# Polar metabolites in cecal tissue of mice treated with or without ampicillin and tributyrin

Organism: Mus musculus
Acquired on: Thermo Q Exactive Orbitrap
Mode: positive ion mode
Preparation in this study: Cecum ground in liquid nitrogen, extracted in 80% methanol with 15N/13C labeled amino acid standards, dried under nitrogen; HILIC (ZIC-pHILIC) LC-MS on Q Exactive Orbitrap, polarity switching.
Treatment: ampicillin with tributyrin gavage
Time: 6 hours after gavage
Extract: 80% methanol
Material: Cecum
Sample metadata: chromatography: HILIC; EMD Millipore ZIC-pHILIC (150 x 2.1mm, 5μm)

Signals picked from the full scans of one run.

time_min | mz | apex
1.90 | 867.516 | 2.8e6
1.90 | 718.538 | 1.9e6
1.90 | 720.553 | 1.2e6
1.90 | 860.543 | 1.1e6
1.93 | 385.273 | 3.4e6
1.93 | 337.274 | 1.5e6
1.93 | 339.289 | 1.1e6
1.93 | 836.543 | 3.7e6
1.93 | 849.506 | 3.3e6
1.93 | 838.557 | 3.2e6
1.93 | 819.516 | 1.4e6
1.93 | 627.535 | 1.4e6
1.93 | 801.506 | 1.3e6
1.93 | 821.531 | 1.3e6
1.93 | 803.520 | 1.1e6
1.93 | 831.495 | 8.7e5
1.93 | 812.541 | 7.8e5
1.96 | 790.559 | 1.1e6
1.96 | 788.543 | 8.3e5
1.99 | 766.560 | 4.6e6
1.99 | 764.544 | 1.1e6
2.02 | 577.519 | 1.2e7
2.02 | 603.534 | 3.4e6
2.02 | 599.503 | 1.3e6
2.02 | 605.550 | 9.3e5
2.05 | 391.284 | 2.8e6
2.05 | 654.331 | 9.0e7
2.05 | 637.305 | 4.7e7
2.05 | 621.310 | 2.3e7
2.05 | 638.336 | 2.3e7
2.05 | 531.274 | 1.4e7
2.05 | 663.453 | 1.2e7
2.05 | 548.300 | 7.7e6
2.05 | 680.480 | 6.0e6
2.05 | 662.571 | 5.1e6
2.05 | 714.604 | 4.4e6
2.05 | 670.308 | 4.3e6
2.05 | 575.503 | 4.3e6
2.05 | 670.467 | 3.9e6
2.05 | 653.282 | 2.8e6
2.05 | 698.498 | 2.3e6
2.05 | 601.519 | 1.9e6
2.05 | 742.635 | 1.4e6
2.05 | 668.545 | 1.3e6
2.05 | 617.514 | 1.3e6
2.05 | 628.553 | 1.2e6
2.05 | 633.507 | 1.1e6
2.05 | 653.441 | 1.0e6
2.05 | 713.608 | 1.0e6
2.05 | 812.655 | 9.6e5
2.05 | 581.242 | 9.0e5
2.05 | 615.498 | 8.8e5
2.05 | 647.460 | 8.4e5
2.05 | 678.331 | 8.1e5
2.05 | 608.523 | 8.0e5
2.05 | 651.536 | 7.7e5
2.08 | 664.459 | 8.7e6
2.08 | 686.573 | 6.1e6
2.08 | 810.558 | 4.2e6
2.08 | 675.675 | 3.8e6
2.08 | 634.540 | 3.2e6
2.08 | 610.540 | 3.1e6
2.08 | 636.556 | 3.1e6
2.08 | 796.541 | 1.9e6
2.08 | 674.462 | 1.9e6
2.08 | 638.571 | 1.5e6
2.08 | 660.555 | 1.5e6
2.08 | 538.519 | 1.4e6
2.08 | 520.509 | 1.3e6
2.08 | 658.541 | 1.3e6
2.08 | 840.567 | 1.0e6
2.08 | 642.529 | 9.3e5
2.08 | 536.504 | 8.9e5
2.08 | 560.415 | 8.2e5
2.08 | 604.442 | 7.8e5
2.08 | 518.493 | 7.7e5
2.11 | 338.342 | 1.3e7
2.11 | 226.180 | 2.7e6
2.11 | 244.191 | 1.6e6
2.11 | 414.321 | 1.1e6
2.11 | 352.321 | 9.0e5
2.11 | 590.426 | 1.4e7
2.11 | 634.452 | 1.3e7
2.11 | 546.400 | 1.3e7
2.11 | 678.478 | 1.1e7
2.11 | 502.373 | 1.0e7
2.11 | 722.505 | 9.4e6
2.11 | 458.347 | 7.5e6
2.11 | 766.532 | 7.1e6
2.11 | 576.410 | 5.7e6
2.11 | 620.436 | 5.6e6
2.11 | 532.384 | 5.4e6
2.11 | 593.275 | 5.0e6
2.11 | 488.358 | 4.5e6
2.11 | 708.489 | 3.6e6
2.11 | 752.515 | 2.8e6
2.11 | 854.582 | 2.3e6
2.11 | 458.420 | 1.9e6
2.11 | 450.379 | 1.8e6
2.11 | 685.577 | 1.5e6
